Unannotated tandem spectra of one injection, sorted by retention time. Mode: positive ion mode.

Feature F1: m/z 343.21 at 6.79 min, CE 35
262.05=10
270.08=6
296.94=22
298.18=10
302.02=11
311.05=8
324.97=100
325.92=27
327.07=19
328.06=18

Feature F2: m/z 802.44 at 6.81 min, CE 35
261.79=28
368.84=18
369.55=100
475.06=22
476.09=31
476.69=28
477.31=98
583.23=27
584.37=61
585.25=73

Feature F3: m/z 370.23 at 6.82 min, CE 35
177.15=15
202.14=13
278.27=12
311.19=25
323.94=15
325.21=40
327.37=19
329.01=100
333.81=12
351.93=22

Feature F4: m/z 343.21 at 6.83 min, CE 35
282.04=17
297.51=51
298.53=17
302.05=42
307.23=13
325.05=100
326.04=20
326.99=63
328.03=23
342.84=14

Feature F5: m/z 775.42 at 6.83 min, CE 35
428.99=51
730.75=100

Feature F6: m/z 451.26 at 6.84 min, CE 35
199.19=26
404.88=43
409.86=98
410.72=23
415.13=31
423.99=26
427.71=23
433.07=100
434.01=31
434.93=22

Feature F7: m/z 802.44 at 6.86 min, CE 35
261.57=29
368.55=35
369.48=85
474.57=19
476.54=49
477.36=63
583.10=13
583.88=31
584.80=100
585.76=17

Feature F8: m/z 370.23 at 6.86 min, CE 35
312.27=13
324.08=21
325.15=63
326.90=13
328.99=100
342.99=26
346.80=15
352.01=33
352.89=31
355.07=19

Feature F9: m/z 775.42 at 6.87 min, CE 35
573.28=100
730.11=84
740.11=83

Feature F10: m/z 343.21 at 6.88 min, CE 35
234.78=18
245.17=13
297.02=22
299.34=12
302.06=33
312.38=13
325.06=100
326.13=16
327.13=22
342.89=15

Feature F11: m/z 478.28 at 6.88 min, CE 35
289.20=41
405.36=33
415.20=43
431.91=50
433.81=57
436.68=100
442.25=27
451.15=32
459.84=31
462.20=52

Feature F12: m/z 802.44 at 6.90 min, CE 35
261.75=33
368.31=18
369.31=100
474.80=13
475.82=21
476.83=98
477.71=44
584.02=38
584.77=71
585.64=48

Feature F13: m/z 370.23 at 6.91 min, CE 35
283.09=9
307.16=18
323.93=9
325.04=100
327.06=41
329.04=89
347.63=11
351.93=32
352.87=28
354.99=28

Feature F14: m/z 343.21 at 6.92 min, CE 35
234.11=9
282.53=6
297.03=27
298.00=16
301.92=34
311.05=10
320.80=11
325.02=100
329.18=7
333.60=10

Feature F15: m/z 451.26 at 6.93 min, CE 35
325.01=25
333.09=37
405.05=100
410.00=73
411.06=20
414.96=31
426.12=21
432.95=98
433.74=50
436.65=29

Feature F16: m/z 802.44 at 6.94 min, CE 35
261.54=31
368.71=48
369.47=100
474.90=16
476.23=55
477.23=87
583.82=55
584.92=99
585.81=24
692.65=9

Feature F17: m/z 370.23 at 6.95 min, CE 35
194.08=18
307.32=21
311.17=24
325.12=63
328.87=100
347.61=18
349.81=12
351.86=33
353.06=32
354.92=30

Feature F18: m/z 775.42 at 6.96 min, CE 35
741.41=100

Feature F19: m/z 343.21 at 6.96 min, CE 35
234.81=9
261.15=16
296.78=10
297.95=30
301.69=30
314.81=8
325.01=100
325.70=12
327.11=33
342.98=10

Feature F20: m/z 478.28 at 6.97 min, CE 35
432.89=36
436.94=100
437.85=19
442.07=12
449.01=18
454.54=16
455.62=16
459.83=98
460.70=17
462.81=23

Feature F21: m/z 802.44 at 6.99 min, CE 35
261.94=24
369.31=100
475.16=10
476.15=20
477.22=86
583.76=23
584.72=68
585.56=31
691.41=10
692.46=12

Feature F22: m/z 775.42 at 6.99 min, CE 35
558.62=13
702.16=77
728.39=46
756.67=100

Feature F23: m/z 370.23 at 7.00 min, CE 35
176.92=7
261.92=6
310.19=10
311.27=4
325.11=17
327.20=11
328.92=100
351.43=18
352.10=17
354.93=11

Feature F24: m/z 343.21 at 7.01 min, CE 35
254.92=10
261.42=27
296.96=27
297.66=24
301.97=21
310.99=14
319.75=19
325.08=100
325.95=13
327.17=11

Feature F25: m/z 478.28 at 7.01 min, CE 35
396.12=40
424.11=51
431.89=39
432.65=35
436.77=58
442.09=39
449.57=48
459.89=100
460.96=47
462.63=77

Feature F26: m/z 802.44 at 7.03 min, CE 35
261.69=29
367.98=11
369.02=72
369.73=70
476.32=42
477.25=100
583.06=26
583.97=17
584.64=50
585.52=56

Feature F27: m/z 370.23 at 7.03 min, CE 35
311.18=16
323.82=22
324.91=36
327.12=16
328.62=100
329.29=27
346.77=29
351.89=81
353.96=12
354.88=42

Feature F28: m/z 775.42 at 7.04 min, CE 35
435.25=100
612.41=23
709.81=22
744.51=62

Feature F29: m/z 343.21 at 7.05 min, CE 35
261.66=17
297.00=30
297.92=19
301.50=16
302.12=12
307.20=17
324.91=100
325.84=17
327.01=16
329.05=16

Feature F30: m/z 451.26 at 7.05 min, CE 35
406.29=46
409.90=27
411.15=23
422.11=13
422.95=11
429.85=14
432.97=100
433.59=29
434.76=12
437.07=19

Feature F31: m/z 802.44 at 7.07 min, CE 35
261.78=27
368.42=9
369.43=100
475.93=40
476.87=50
477.52=44
583.50=24
584.41=46
585.31=56
692.38=5

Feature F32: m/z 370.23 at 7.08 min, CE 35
307.27=25
323.99=49
325.10=86
327.07=25
329.10=100
349.84=21
351.94=80
352.92=19
354.07=17
355.00=25

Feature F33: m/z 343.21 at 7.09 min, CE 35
153.40=12
285.14=9
296.99=18
298.16=29
301.84=20
311.37=19
319.74=14
325.03=100
327.21=33
328.83=24

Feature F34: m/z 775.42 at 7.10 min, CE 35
314.11=30
754.97=100
758.93=23

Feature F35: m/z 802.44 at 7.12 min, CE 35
767.57=100

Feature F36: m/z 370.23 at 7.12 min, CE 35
254.10=11
306.72=17
323.92=20
325.12=41
328.98=100
333.68=18
338.05=16
351.71=44
354.17=23
355.12=25

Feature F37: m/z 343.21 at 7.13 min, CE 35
194.18=12
261.80=13
296.80=29
297.88=33
301.86=48
307.24=13
325.03=100
327.09=25
328.05=20
334.57=10

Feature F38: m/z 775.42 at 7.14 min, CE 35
310.99=13
342.33=20
646.72=14
717.27=57
730.02=47
751.96=24
757.10=100

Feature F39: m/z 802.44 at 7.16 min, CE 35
606.36=93
784.33=100

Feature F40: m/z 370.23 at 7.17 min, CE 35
290.16=13
307.01=27
324.93=52
328.76=100
334.96=15
338.18=39
351.88=52
353.14=20
355.06=48
357.47=13

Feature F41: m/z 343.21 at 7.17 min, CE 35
245.24=15
273.41=9
280.44=10
297.11=14
298.07=12
302.00=16
310.94=17
315.03=10
325.11=100
327.13=9

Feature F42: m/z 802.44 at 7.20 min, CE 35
287.37=100
676.10=24
677.14=74
710.44=14
780.12=19
787.06=69

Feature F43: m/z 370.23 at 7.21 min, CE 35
205.34=18
283.10=45
307.17=28
324.95=26
327.22=37
327.95=23
329.18=91
337.98=21
351.96=100
356.09=20

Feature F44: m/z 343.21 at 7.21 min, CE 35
234.93=9
296.93=22
298.05=19
301.98=14
306.97=11
311.21=10
324.99=100
325.90=8
327.06=20
333.72=8

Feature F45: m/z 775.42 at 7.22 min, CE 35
695.18=31
729.33=59
759.10=100

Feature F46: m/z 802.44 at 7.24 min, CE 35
672.88=100
685.25=18
783.86=70

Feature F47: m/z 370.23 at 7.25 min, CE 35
297.94=28
325.24=69
329.04=100
329.82=25
338.16=70
342.06=27
352.02=91
352.85=39
354.86=56
356.05=42

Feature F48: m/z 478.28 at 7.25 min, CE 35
415.65=22
416.45=17
432.90=24
436.65=100
437.80=29
441.90=31
445.83=61
459.91=66
460.79=42
462.94=18

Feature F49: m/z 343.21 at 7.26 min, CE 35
194.31=7
234.64=8
244.98=9
296.89=26
298.15=34
301.99=8
303.00=6
310.99=25
325.06=100
327.12=27

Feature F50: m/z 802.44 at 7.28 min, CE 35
786.29=80
793.36=100

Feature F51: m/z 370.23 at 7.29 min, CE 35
282.18=15
307.09=45
310.06=15
324.08=24
325.10=67
328.75=100
349.44=20
351.85=54
355.06=59
361.25=18

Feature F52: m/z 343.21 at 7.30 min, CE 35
280.30=11
296.88=33
297.87=31
301.86=20
303.01=28
311.25=28
314.71=12
324.97=100
326.66=15
329.08=14

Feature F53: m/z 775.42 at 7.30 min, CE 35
730.70=100

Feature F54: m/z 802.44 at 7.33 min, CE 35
589.29=100

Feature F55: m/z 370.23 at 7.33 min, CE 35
254.25=18
311.00=25
324.13=20
324.98=28
328.94=100
338.14=18
338.83=21
342.74=16
351.92=80
353.30=41

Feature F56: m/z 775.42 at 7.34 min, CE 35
729.44=100
753.89=28
758.84=63

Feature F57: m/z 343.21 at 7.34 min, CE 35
194.17=22
261.78=15
297.05=48
297.95=40
301.83=18
311.14=17
319.55=11
325.08=100
326.10=16
327.19=19

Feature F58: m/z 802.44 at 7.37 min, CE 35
700.64=100
756.48=50

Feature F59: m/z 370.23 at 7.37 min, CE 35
307.17=27
324.00=35
325.08=72
326.22=20
327.97=33
329.05=100
351.72=83
353.01=30
354.24=19
354.99=65

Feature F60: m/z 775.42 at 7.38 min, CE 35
453.99=35
534.40=24
649.84=21
756.97=100

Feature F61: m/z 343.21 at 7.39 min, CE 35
261.83=11
297.01=34
298.18=29
302.01=34
306.92=11
311.08=26
325.08=100
325.89=10
327.11=40
328.88=14

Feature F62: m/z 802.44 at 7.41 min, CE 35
728.54=100
783.37=46

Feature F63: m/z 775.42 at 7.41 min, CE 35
734.42=61
746.14=100

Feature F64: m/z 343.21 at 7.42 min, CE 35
194.23=26
297.07=9
298.25=11
301.90=30
311.02=24
313.15=13
325.02=100
325.91=10
327.19=9
328.26=17

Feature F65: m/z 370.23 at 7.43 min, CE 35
324.40=37
325.30=36
327.03=28
328.99=100
338.55=23
351.23=21
351.89=54
353.15=34
355.01=32
356.12=19

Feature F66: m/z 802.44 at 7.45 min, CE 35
676.50=100
714.36=74
783.79=65

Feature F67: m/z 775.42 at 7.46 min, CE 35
491.13=93
612.70=36
617.80=29
628.75=100
739.72=33

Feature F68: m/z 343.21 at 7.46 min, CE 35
194.15=11
297.07=31
301.87=17
311.13=13
325.02=100
325.85=29
326.91=11
328.14=11
329.03=10
342.90=13

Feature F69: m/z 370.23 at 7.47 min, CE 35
307.19=28
311.26=44
324.00=37
325.21=68
326.23=21
329.01=100
338.40=23
352.00=39
353.04=26
355.27=25

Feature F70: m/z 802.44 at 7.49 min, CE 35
261.13=8
261.79=14
369.37=100
476.33=53
477.38=60
582.76=10
583.72=29
584.39=13
585.27=82
692.79=6

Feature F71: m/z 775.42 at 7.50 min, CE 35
756.55=100

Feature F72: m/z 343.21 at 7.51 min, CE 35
194.21=13
261.70=29
280.85=11
302.09=12
311.10=11
315.00=11
325.11=100
327.22=25
328.44=14
329.13=19

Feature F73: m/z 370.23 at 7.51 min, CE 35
278.31=23
325.09=69
328.77=100
341.10=21
346.85=21
351.43=44
352.07=35
353.05=58
354.08=40
354.96=60

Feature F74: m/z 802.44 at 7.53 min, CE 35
261.52=35
368.17=14
368.89=20
369.66=93
475.78=17
476.50=23
477.31=97
583.16=15
584.07=28
585.26=100

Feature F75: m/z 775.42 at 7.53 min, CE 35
759.85=100

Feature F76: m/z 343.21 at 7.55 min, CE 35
261.80=25
296.94=22
297.98=15
301.93=40
311.08=31
325.08=100
326.04=28
327.12=30
327.95=17
343.21=14

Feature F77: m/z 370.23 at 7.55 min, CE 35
311.37=9
325.08=36
327.46=23
328.97=80
341.67=22
342.91=16
351.88=100
352.84=25
354.22=34
354.94=26

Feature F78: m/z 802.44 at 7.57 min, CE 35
261.73=29
368.53=16
369.15=37
369.76=53
475.77=28
476.56=31
477.32=100
584.00=46
584.99=75
585.69=23

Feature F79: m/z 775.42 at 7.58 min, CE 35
581.57=79
684.29=100
758.78=14

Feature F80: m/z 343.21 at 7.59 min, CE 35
194.13=20
297.10=17
298.08=27
301.96=16
302.82=20
311.09=38
325.03=100
326.96=19
328.73=16
329.33=11

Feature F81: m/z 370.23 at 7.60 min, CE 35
262.07=17
277.94=15
311.22=16
324.22=17
325.37=24
329.04=100
347.10=15
351.91=85
353.03=35
355.04=23

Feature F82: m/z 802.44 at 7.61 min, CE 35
261.71=43
369.45=100
476.07=29
476.73=21
477.41=86
582.85=23
583.96=47
584.83=82
585.45=47
692.54=10

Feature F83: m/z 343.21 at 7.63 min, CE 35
234.93=14
261.65=22
297.03=17
298.14=21
302.02=55
311.30=15
319.03=9
325.08=100
326.95=36
328.04=11

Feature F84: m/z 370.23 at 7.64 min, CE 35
277.91=13
307.34=12
310.19=14
310.93=12
325.00=28
327.05=18
328.71=100
351.85=42
352.95=28
354.98=41

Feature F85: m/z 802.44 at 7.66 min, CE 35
261.72=22
368.31=16
369.37=72
475.37=11
476.12=19
477.09=100
582.69=12
583.54=24
584.32=28
585.14=69

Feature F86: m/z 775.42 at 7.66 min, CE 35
721.01=100
729.55=44

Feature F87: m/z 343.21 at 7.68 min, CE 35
234.84=15
298.10=19
301.97=49
311.29=17
319.67=20
325.05=100
326.04=18
327.16=35
327.96=32
334.51=20

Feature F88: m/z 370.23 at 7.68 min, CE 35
307.10=45
324.20=34
325.19=61
327.08=40
328.55=74
329.17=100
351.90=87
352.85=48
355.07=46
370.05=61

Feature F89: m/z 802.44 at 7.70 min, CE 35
261.69=34
368.43=25
369.43=96
475.63=21
476.49=30
477.42=100
583.43=16
584.47=63
585.38=49
693.01=5

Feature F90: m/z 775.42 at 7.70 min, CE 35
627.08=44
711.47=11
728.15=23
729.61=100

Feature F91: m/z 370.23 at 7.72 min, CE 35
278.07=16
324.57=21
325.24=24
326.99=17
328.91=100
329.90=14
351.85=42
352.96=22
354.80=29
355.99=15

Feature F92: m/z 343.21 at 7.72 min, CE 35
194.15=15
262.06=14
298.15=24
301.84=48
311.09=16
312.23=14
319.81=15
325.07=100
326.01=17
327.90=15

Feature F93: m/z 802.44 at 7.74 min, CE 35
261.86=21
368.24=14
369.33=79
474.69=7
475.47=8
476.30=38
477.25=77
583.03=18
584.84=100
692.92=13

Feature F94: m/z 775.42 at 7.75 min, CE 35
707.97=64
715.66=24
729.59=94
755.85=100
760.93=26

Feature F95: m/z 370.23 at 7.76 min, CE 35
324.27=51
325.18=86
327.10=81
328.28=43
328.99=49
351.86=100
352.99=34
353.92=51
354.93=71
355.84=40

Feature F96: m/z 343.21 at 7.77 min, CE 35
255.03=10
261.77=17
297.06=32
297.97=15
302.14=22
319.64=11
325.05=100
326.06=12
328.85=20
331.15=18

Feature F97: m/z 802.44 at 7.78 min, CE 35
261.72=26
369.07=100
369.91=35
475.52=27
476.29=34
477.05=94
477.84=36
583.40=16
584.29=46
585.14=91

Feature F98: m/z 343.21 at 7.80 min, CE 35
234.83=10
261.66=8
297.28=8
298.16=21
301.90=35
325.01=100
325.92=10
327.04=16
328.16=12
334.49=11

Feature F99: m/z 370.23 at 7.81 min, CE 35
297.62=44
323.69=22
325.12=27
327.19=47
328.84=100
334.66=20
351.89=68
353.09=19
354.42=58
355.13=31

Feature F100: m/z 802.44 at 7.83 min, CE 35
261.86=24
368.93=65
369.67=55
475.33=15
476.53=73
477.44=100
583.29=20
584.24=38
584.92=48
585.58=35

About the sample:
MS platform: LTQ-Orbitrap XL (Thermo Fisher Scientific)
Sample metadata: a blank or control run
Dataset: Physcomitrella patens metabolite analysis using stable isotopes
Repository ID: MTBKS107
